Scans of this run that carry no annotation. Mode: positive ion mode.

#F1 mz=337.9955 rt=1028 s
272.8552 999
216.8606 439
274.8524 370
216.8714 349
215.9016 312
295.8681 292
226.8908 234
296.9315 232
272.8825 202
233.8667 195
290.8709 188
295.9132 138
208.8811 129
308.8968 126
244.8551 119
254.8795 119
276.8507 117
292.8692 115
300.8660 108
273.8421 106
200.8504 103
286.8797 101

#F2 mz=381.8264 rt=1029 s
226.8938 999
316.8924 340
337.8620 333
287.8310 327
293.8922 307
190.8690 282
294.9055 269
276.8939 237
356.8155 237
209.8748 218
275.8998 218
355.8012 218
215.9053 211
306.9156 211
337.9772 211
279.9243 205
297.8096 205
361.7803 205
255.8913 199
266.9444 199
270.8882 199
293.9099 199

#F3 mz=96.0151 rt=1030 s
89.9406 999
90.9466 966

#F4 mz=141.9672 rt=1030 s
113.9635 999
131.9745 973
116.9736 939
102.9442 637
136.9510 474
118.9421 431
101.9625 276
125.1007 276
128.9498 267
97.0096 258
97.0654 258
136.9788 241
90.9524 233
133.0726 224
89.9406 215
121.9667 215
85.9443 207
93.9581 207
119.9481 207
120.9511 207
133.9481 207
102.9712 190

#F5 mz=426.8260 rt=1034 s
336.7996 999
354.8123 984
226.8904 850
215.9074 807
364.9227 489
226.9004 482
287.8087 482
301.8164 432
401.8205 432
289.8347 397
331.8169 397
255.8111 390
356.8084 390
228.8822 382
224.9242 375
252.8808 375
287.8224 368
326.8188 354
283.8013 347
385.7961 333
289.8597 326
254.8858 319

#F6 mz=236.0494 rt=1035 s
176.9845 999
153.9580 290
148.9882 253
194.9894 243
177.9865 219
158.9732 176
132.9930 168
125.0037 165
159.9662 159
90.9464 131
120.9561 131
135.9437 118
106.9895 114
179.0073 110
187.9689 108
193.0301 106
136.9572 100
174.9857 92
175.0166 92
131.9624 82
117.9606 76
229.9233 74

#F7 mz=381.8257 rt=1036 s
226.8935 999
254.8820 460
180.8870 339
280.8654 311
302.8194 297
293.8333 265
354.8028 265
314.8176 246
213.9058 232
296.9270 232
312.8132 232
318.9250 228
215.9008 214
294.8844 214
311.9431 209
320.9311 209
320.8963 195
276.9594 181
253.8969 172
378.0285 172
136.0791 167
276.9331 158

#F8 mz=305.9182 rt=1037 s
226.8959 999
282.8851 589
215.9025 413
114.0657 357
113.0613 287
253.8816 282
213.8847 206
208.8845 167
273.8860 159
224.8758 154
237.9151 154
255.8819 154
254.8968 151
284.8810 151
219.9180 148
180.8913 131
226.9283 131
235.8969 131
254.8833 128
283.9418 126
233.9070 123
227.8918 120

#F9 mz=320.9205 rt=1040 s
226.8939 999
254.8873 683
215.8984 471
253.8838 279
298.8778 227
255.8886 213
213.8835 204
256.8810 197
280.8680 144
231.8966 125
208.8832 116
215.9149 116
282.9007 109
293.9002 105
197.8992 103
281.8710 99
180.8860 95
179.8900 91
212.8782 91
236.8784 86
238.9186 86
228.9344 83

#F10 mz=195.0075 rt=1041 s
135.0441 999
107.0499 360
140.9476 206
131.9723 109
120.9595 89
135.1669 87
138.0667 84
141.0142 84
137.9624 82
132.9702 79
144.9644 77
155.9701 74
123.0358 72
187.9644 69
136.0469 67
136.0576 62
155.1072 62
117.9363 59
188.9227 59
162.9735 57
109.0291 55
118.9426 55

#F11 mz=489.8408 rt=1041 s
332.8344 999
336.7962 960
215.8969 785
448.7962 582
316.8356 524
343.8222 504
280.8045 446
420.8242 446
285.8184 427
387.8220 417
390.8233 349
306.8352 339
337.7999 330
416.3987 330
197.8977 320
197.9149 310
239.2237 310
325.0864 301
427.8595 301
440.8024 301
144.9607 291
154.9642 291

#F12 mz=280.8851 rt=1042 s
279.0943 999
153.9554 903
149.0242 855
136.9536 617
177.9864 563
196.0021 415
197.0114 412
135.9445 400
118.9428 367
176.9844 340
238.0484 321
179.0046 308
162.9682 295
205.0165 276
149.0348 252
219.0616 250
226.8909 195
165.9924 181
158.9756 175
90.9478 163
178.9732 141
194.9933 141

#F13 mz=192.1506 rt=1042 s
135.0424 999
107.0504 544
105.0705 410
133.0615 345
123.9628 310
143.9724 310
77.0369 250
90.9183 205
135.0631 200
165.0300 175
133.0743 155
103.0551 145
142.9660 145
140.9506 140
166.9648 140
137.0361 135
148.9449 135
107.0608 125
123.9817 125
116.9327 115
121.9684 110
184.9627 110

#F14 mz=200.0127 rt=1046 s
131.9745 999
159.9710 936
148.9775 749
113.9647 601
148.9904 559
141.9586 401
162.9721 373
100.9674 285
129.9795 257
102.9477 253
114.9861 250
124.9532 225
130.9652 208
125.9583 200
111.9689 193
177.9813 193
178.9780 193
72.9424 169
136.9555 169
149.9817 141
174.9869 137
104.9660 130

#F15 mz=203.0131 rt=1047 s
118.9426 999
162.9692 653
90.9480 536
89.9391 526
136.9530 526
176.9797 487
113.9611 409
148.9936 409
159.9710 404
141.9597 366
132.9957 356
125.9600 322
131.9747 322
102.9481 292
160.9752 283
120.9693 268
149.9828 263
116.9752 258
164.9847 258
130.9780 244
154.9680 205
97.9701 190

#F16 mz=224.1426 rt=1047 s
93.0693 999
165.0547 991
91.0530 606
121.0647 550
166.0551 270
95.0497 174
103.0504 163
96.9372 154
219.8732 132
107.0893 107
77.0398 95
91.0664 95
165.0772 93
218.0159 90
182.9798 84
122.1054 81
202.9690 81
120.0537 79
167.9493 79
80.9526 76
92.0683 76
108.0531 76

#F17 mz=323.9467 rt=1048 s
226.8951 999
214.8930 705
294.8947 657
215.8999 506
197.8882 424
280.8713 397
204.9507 390
251.8800 390
253.8896 390
222.9061 349
179.8786 342
256.8851 329
199.8912 315
282.8840 315
215.9227 308
298.8735 308
272.8529 294
252.8589 280
282.8697 253
267.9070 240
215.0537 233
306.8432 233

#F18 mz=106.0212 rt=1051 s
88.9325 999
103.9491 959
96.9839 599
100.0332 560

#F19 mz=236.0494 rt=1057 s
176.9848 999
153.9564 204
125.0013 191
136.9508 179
177.9909 158
194.9946 158
148.9915 137
106.9927 133
177.0076 124
132.9968 114
159.9707 114
164.9837 105
116.9624 99
90.9481 97
219.0372 84
130.9566 74
134.9724 74
140.0451 74
166.0048 74
193.0256 69
195.9793 69
99.0116 67

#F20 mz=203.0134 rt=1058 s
159.9698 999
84.9581 784
113.9651 699
176.9846 625
131.9704 515
148.9630 515
154.9642 509
132.9941 392
120.9614 386
177.9786 380
162.9977 374
125.9617 325
164.9877 319
132.9677 313
136.9518 300
143.9947 276
148.9758 270
162.9715 221
166.9727 221
151.9547 202
181.0467 202
115.9910 196

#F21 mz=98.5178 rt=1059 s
90.9472 999
96.0140 666
87.0034 627
86.0039 548
90.9656 372
87.8852 353

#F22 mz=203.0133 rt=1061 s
136.9555 999
159.9693 949
148.9901 631
84.9607 475
131.9760 418
149.0246 404
176.9862 404
114.9841 397
149.9866 383
160.9921 361
118.9475 333
130.9655 333
148.9783 326
131.9841 305
89.9618 283
88.9562 255
179.9772 255
168.0089 241
106.9911 234
133.9924 234
162.9662 234
141.9556 227

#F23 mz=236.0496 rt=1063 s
176.9862 999
136.9528 474
194.9974 426
124.9995 320
125.0050 320
179.0000 261
117.9548 253
162.9712 224
193.0267 202
178.9723 198
176.9999 191
132.9950 184
177.9804 176
153.0019 158
195.0296 151
149.0252 136
175.9765 132
177.9893 132
212.9486 132
217.0179 129
221.0165 121
157.9801 118

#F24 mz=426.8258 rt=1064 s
354.8133 999
336.8029 819
226.8925 577
236.8770 304
331.8363 230
157.0099 217
282.8439 217
327.1514 211
339.8371 205
386.8507 205
276.8821 199
189.8854 192
337.8091 192
339.8004 186
204.9036 180
260.9161 180
266.9894 180
348.0703 180
349.1049 180
105.0429 174
225.8836 174
240.9267 174

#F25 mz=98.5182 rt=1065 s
96.0095 999
86.5058 890
91.9494 630
76.4296 348
85.2023 261

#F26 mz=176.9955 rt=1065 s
137.0343 999
125.0038 486
93.0713 300
175.0396 292
133.0213 274
106.9943 256
138.0325 256
156.0141 256
164.0030 256
117.9745 239
89.9377 221
153.9558 221
90.9524 212
154.9642 203
92.9001 186
136.9519 186
107.0101 168
134.9706 141
149.1672 124
85.9273 97
91.0225 97
86.0806 88

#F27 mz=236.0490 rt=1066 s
176.9829 999
153.9561 148
200.0041 127
162.9727 121
148.9900 108
193.9870 108
194.9968 108
102.9504 106
226.8960 104
158.9696 87
196.0007 76
111.0218 74
148.9766 74
145.9632 72
152.9811 72
171.9485 70
163.9795 66
214.0110 66
114.9825 64
161.9900 64
193.0245 64
217.1171 64

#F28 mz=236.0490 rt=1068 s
176.9861 999
153.9549 349
177.9884 319
158.9851 298
162.9715 283
175.0196 274
124.9997 220
90.9467 184
193.9867 184
152.9971 169
100.9673 150
178.9979 138
106.9919 132
176.9747 132
179.0084 129
148.9864 120
159.0208 111
93.0698 108
112.9853 105
125.0134 105
165.9890 105
128.9306 102

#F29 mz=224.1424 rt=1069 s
165.0501 999
91.0542 908
121.0677 384
113.9643 336
122.0648 332
165.0641 293
166.0661 259
121.0810 245
93.0713 226
79.0563 216
92.0624 178
95.0519 173
214.8977 168
198.9975 159
207.0964 159
135.0577 149
94.0724 144
114.9481 144
149.0214 139
200.0289 139
119.0544 135
177.9559 135

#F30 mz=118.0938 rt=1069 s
99.9484 999
98.0133 840
91.0809 795
112.9658 727
105.9360 681
112.0484 681
113.9621 568
72.9360 545
111.9852 545
108.9508 522
110.0192 363
80.0776 295
89.0847 250

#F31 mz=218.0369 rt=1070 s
176.9845 999
132.9980 350
148.9876 270
194.9942 267
153.9577 257
177.9880 211
114.9834 187
154.9651 185
118.9438 182
162.9684 141
135.9476 133
130.9787 127
177.0098 110
131.9782 109
146.9580 107
158.9713 105
159.9688 105
125.9578 99
100.9652 97
88.9687 95
136.9609 95
155.9682 95

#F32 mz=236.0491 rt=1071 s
176.9843 999
136.9528 247
124.9989 244
175.0305 244
158.9746 205
175.0273 190
131.9749 165
125.0108 162
161.9900 144
156.0083 105
130.9776 99
152.0717 99
179.0337 99
193.0288 99
219.0392 99
135.9683 96
158.9610 96
159.9720 96
203.9996 96
108.9795 93
149.9835 93
159.0169 93

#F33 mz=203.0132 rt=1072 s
159.9718 999
136.9539 940
113.9654 584
146.9641 398
131.9786 364
176.9823 356
178.9702 356
138.9693 313
102.9464 279
132.9684 279
128.9654 271
107.9528 254
118.9425 254
84.9622 245
102.9681 245
148.9822 245
193.9828 237
82.9578 229
114.9677 229
118.9809 229
119.9682 229
134.9883 220

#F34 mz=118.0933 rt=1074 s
87.1048 999
113.9580 938
104.0490 908
105.0382 908
72.9360 878
111.9917 847
72.9504 817
107.9528 817
90.9451 696
90.9524 606
86.0550 484

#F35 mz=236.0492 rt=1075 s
176.9859 999
158.9731 358
177.9849 358
176.9995 344
135.9432 312
176.9668 293
193.0241 289
194.9929 270
153.9546 257
107.9537 215
132.9865 206
195.0203 206
125.0040 202
213.9863 183
177.0177 179
106.9927 174
118.0843 174
115.9695 165
149.9891 151
175.0294 151
203.8750 147
210.8828 142

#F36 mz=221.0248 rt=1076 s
136.9522 999
153.9570 670
118.9410 329
177.9883 183
178.1243 173
163.0399 169
136.9733 136
163.9795 126
123.0544 120
152.9678 116
154.9394 113
93.0728 100
100.9817 100
147.9935 100
89.9391 96
108.9604 93
116.9674 93
125.9582 93
135.9612 93
135.9433 90
148.9915 90
162.9773 90

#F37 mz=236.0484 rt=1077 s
176.9851 999
193.0279 294
194.9953 294
177.9848 238
133.9887 204
125.0024 195
135.9738 195
90.9472 173
163.9771 173
136.9654 164
114.9813 148
158.9781 142
159.9816 133
106.9958 108
161.9822 105
197.0049 105
138.9602 102
205.0175 102
154.9946 99
180.9890 99
219.0296 93
168.1914 90

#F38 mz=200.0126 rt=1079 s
159.9682 999
131.9742 506
149.9795 361
118.9826 329
131.9823 329
136.9554 289
113.9614 276
102.9525 223
132.9595 210
133.9516 204
148.9896 204
125.9599 197
131.9535 197
125.0048 184
178.0171 184
72.9373 177
87.9426 177
100.9709 171
102.9852 171
146.9617 171
130.9513 164
132.9683 164

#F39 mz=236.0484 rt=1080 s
176.9843 999
125.0005 274
193.9896 160
193.0296 153
194.9989 153
175.0190 135
90.9042 91
130.9911 86
188.0462 77
106.9689 72
135.9504 72
191.9964 72
195.0096 72
89.9522 70
94.0664 70
117.9662 70
149.9628 67
163.9755 67
175.9704 67
154.9641 65
162.9050 65
193.0096 65

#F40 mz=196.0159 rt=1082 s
135.0442 999
137.0342 241
95.0205 214
158.9686 200
107.0497 193
114.9858 186
159.0497 186
114.9480 172
110.9911 165
138.0648 152
108.0530 145
136.0468 145
194.1192 138
175.9927 103
77.9197 48
157.9781 48

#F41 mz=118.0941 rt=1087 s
113.9630 999
105.0491 754
96.0349 666
88.9316 613
99.9475 561
107.9528 473
113.9882 438
105.0131 193

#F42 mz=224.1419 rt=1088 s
165.0544 999
121.0670 680
91.0542 574
93.0700 555
94.0731 177
121.0554 144
119.0467 139
165.0738 125
107.0433 106
108.0498 101
90.0829 90
161.9666 90
164.0167 84
222.1124 84
119.0577 82
177.9579 76
90.9495 73
181.9726 73
107.9559 71
77.0411 68
147.9711 65
182.9176 65

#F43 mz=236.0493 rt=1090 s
176.9843 999
125.0017 873
132.9966 672
194.9922 655
176.9898 643
135.9450 580
135.9687 568
106.9928 419
153.9559 356
165.0330 344
100.9662 333
158.9752 299
164.9819 270
163.9755 247
118.9391 190
192.0006 190
201.9494 190
142.0467 184
105.9343 178
102.9712 161
125.9668 161
146.9728 161

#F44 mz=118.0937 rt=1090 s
87.0062 999
98.0132 999
111.9900 970
96.0094 940
106.9435 793
113.9637 793
107.9416 705
113.9735 647
92.0653 617
89.9405 588
79.0235 323

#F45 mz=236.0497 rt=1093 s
176.9830 999
135.9686 781
194.9940 502
193.0315 469
125.0114 458
125.0030 447
172.0140 346
193.9865 335
153.9563 329
135.9462 307
153.9692 307
106.9902 273
100.9721 257
107.9504 234
211.9367 223
129.9215 206
218.9185 201
152.9980 190
83.0554 184
163.9774 179
193.9272 173
148.9634 167

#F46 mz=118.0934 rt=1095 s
105.0343 999
113.9656 609
92.9473 304
98.1027 122
73.9172 110
107.0813 110

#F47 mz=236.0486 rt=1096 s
125.0023 999
176.9878 922
193.0309 342
136.9527 331
148.9849 326
194.9904 309
135.9433 265
135.9668 260
195.0090 254
102.9479 215
113.9621 215
146.9821 188
123.0051 182
178.9640 182
153.9538 177
118.9425 171
172.9556 171
180.9745 166
175.1083 160
131.0021 155
134.0012 155
90.9451 149

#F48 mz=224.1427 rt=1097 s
121.0644 999
91.0532 975
165.0548 793
93.0716 490
166.0589 358
89.0363 289
103.0535 284
119.0475 269
92.0556 260
224.1393 245
167.0636 240
93.0624 235
124.0430 196
163.0730 157
94.0723 147
175.0151 147
176.9871 147
77.0384 142
91.0633 142
93.0816 142
95.0458 142
166.1014 132

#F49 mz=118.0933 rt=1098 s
113.9637 999
105.0460 877
97.0110 652
98.9856 571
111.9641 428
102.9261 387

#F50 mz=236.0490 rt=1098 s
176.9825 999
193.0276 443
125.0001 404
134.9845 404
135.9687 399
194.9967 292
152.9998 275
106.9926 247
100.9647 241
195.9941 241
195.0224 202
125.9582 196
102.9463 191
196.9404 191
136.9589 180
177.0075 174
139.0161 168
177.1052 168
178.9865 168
201.0216 168
158.9744 157
194.0168 157

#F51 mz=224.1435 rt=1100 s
165.0533 999
91.0555 440
93.0685 211
121.0679 168
79.0540 143
166.0560 132
121.0618 129
119.0443 127
77.0379 120
103.0542 118
95.0486 100
91.0663 89
77.0451 68
153.9823 66
92.0668 64
106.9942 64
125.0150 61
155.9719 61
120.0553 57
138.9782 57
196.9640 57
153.9595 54

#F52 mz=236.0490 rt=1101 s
176.9859 999
193.0283 370
175.0160 246
125.0024 240
194.9983 231
153.9929 200
219.0290 185
121.9564 106
118.9429 103
180.1027 103
206.9376 97
177.0563 94
172.9555 91
134.9847 85
131.0038 82
153.9595 82
175.9845 82
220.0547 82
149.0587 79
150.8715 79
178.0027 79
196.9833 79

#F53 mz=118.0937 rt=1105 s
108.0394 999
87.0048 536
89.9376 463
97.0487 391
113.9653 391
87.9727 159

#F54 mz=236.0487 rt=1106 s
176.9859 999
125.0034 949
177.0135 458
135.9471 380
152.9971 307
158.9724 301
193.0518 296
193.9864 268
177.0049 262
125.0123 234
130.9868 223
106.0635 201
153.0131 190
193.0669 179
106.9910 173
135.9646 173
141.9572 173
177.9646 173
106.9768 167
167.0556 167
178.0599 167
116.9623 162

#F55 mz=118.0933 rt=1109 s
118.0967 999
106.0399 607
84.9382 529
91.0546 529
86.0635 235

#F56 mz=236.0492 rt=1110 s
176.9837 999
194.9961 618
132.9957 491
125.0021 439
193.0307 370
188.9318 323
177.9782 312
176.9957 271
153.9576 260
195.0159 208
165.9850 196
109.9549 191
173.0743 185
199.9962 185
135.9700 179
224.9985 173
178.9742 167
89.9637 162
161.9801 156
191.0007 156
148.0791 150
194.0380 150

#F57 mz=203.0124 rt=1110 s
118.9448 999
118.9357 426
130.9828 263
136.9822 263
124.9979 248
89.9405 232
102.9851 232
130.9670 232
180.9847 232
132.9983 225
160.1132 225
132.9577 217
113.9604 209
159.9777 194
84.9593 186
116.9607 186
176.9850 178
131.9728 170
132.9806 163
127.9746 155
108.9395 147
169.9409 147

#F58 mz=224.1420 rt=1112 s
165.0555 999
91.0557 862
93.0687 295
121.0631 236
166.0575 218
153.9519 144
119.0467 137
136.9553 123
191.9582 123
163.0378 106
219.9456 106
222.1168 106
139.9961 102
79.0547 98
184.9542 98
84.9593 95
143.0867 91
157.9876 91
77.0464 88
135.0505 84
120.0553 81
172.9877 81

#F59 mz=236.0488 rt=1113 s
176.9847 999
195.0020 630
125.0017 557
175.0163 442
136.9512 315
196.0014 315
167.9742 303
153.9583 285
195.0437 236
125.0167 212
159.0014 200
178.1319 200
149.0250 188
177.0913 188
152.9961 182
217.9184 182
193.0371 176
170.9061 170
161.0929 164
181.9870 164
187.9915 164
120.9644 157

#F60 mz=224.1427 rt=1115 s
165.0540 999
91.0526 373
121.0647 296
119.0518 246
93.0695 195
190.9986 168
166.0576 161
149.0269 111
93.1170 98
180.0448 98
222.1374 94
136.0450 91
135.0789 87
141.0140 87
79.0520 84
213.0735 84
92.0609 81
109.0306 81
161.9801 81
188.1091 81
111.9900 77
96.9386 74
